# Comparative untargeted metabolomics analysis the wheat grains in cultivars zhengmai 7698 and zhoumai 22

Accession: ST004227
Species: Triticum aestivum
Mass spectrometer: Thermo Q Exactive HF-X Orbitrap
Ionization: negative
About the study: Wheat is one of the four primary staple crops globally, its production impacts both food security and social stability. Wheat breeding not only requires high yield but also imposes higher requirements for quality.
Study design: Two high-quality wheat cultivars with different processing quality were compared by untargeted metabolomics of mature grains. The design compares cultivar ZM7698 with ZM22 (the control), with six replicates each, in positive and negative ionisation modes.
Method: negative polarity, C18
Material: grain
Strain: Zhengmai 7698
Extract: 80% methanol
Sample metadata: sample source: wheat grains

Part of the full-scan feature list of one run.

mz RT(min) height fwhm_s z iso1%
609.5580 9.95 1.3e6 15 1 47
469.2509 9.95 1.3e6 6 - -
652.6254 9.95 1.1e6 15 - -
664.4201 9.95 1.0e6 6 - -
680.6202 9.96 5.4e6 17 1 48
130.9431 9.96 5.1e6 11 - -
354.3011 9.96 4.2e6 4 1 22
442.8939 9.96 2.2e6 8 - -
601.3963 9.96 1.8e6 10 - -
429.3009 9.97 3.3e6 5 - -
701.4842 9.97 1.8e6 11 - -
475.3637 9.97 1.4e6 3 - -
473.4365 9.97 1.3e6 14 - -
823.1332 9.98 5.0e6 9 1 30
419.3529 9.98 3.3e6 5 1 28
891.1204 9.98 2.4e6 4 - -
613.1534 9.98 2.1e6 9 1 32
959.1066 9.98 1.7e6 5 - -
710.6302 9.98 1.6e6 10 1 50
749.1278 9.98 1.4e6 5 - -
323.2590 9.98 1.2e6 5 - -
755.1455 9.99 7.4e6 3 1 25
116.9273 9.99 5.6e6 2 - -
410.1945 9.99 1.7e6 8 - -
679.6085 9.99 1.6e6 10 - -
278.9905 9.99 1.6e6 5 - -
681.1403 9.99 1.3e6 4 - -
1033.7931 10.00 7.0e6 4 1 70
921.3929 10.00 5.1e6 7 1 53
668.6201 10.00 3.9e6 10 1 53
989.3799 10.00 2.8e6 7 - -
477.1781 10.00 2.6e6 8 1 30
1057.3671 10.00 2.3e6 8 1 61
545.1660 10.00 2.0e6 8 - -
1156.6309 10.00 1.6e6 6 - -
732.5271 10.00 1.6e6 5 - -
1291.5989 10.00 1.4e6 5 - -
430.3044 10.00 1.4e6 5 - -
1050.8543 10.00 1.2e6 4 1 75
753.5529 10.00 1.2e6 9 - -
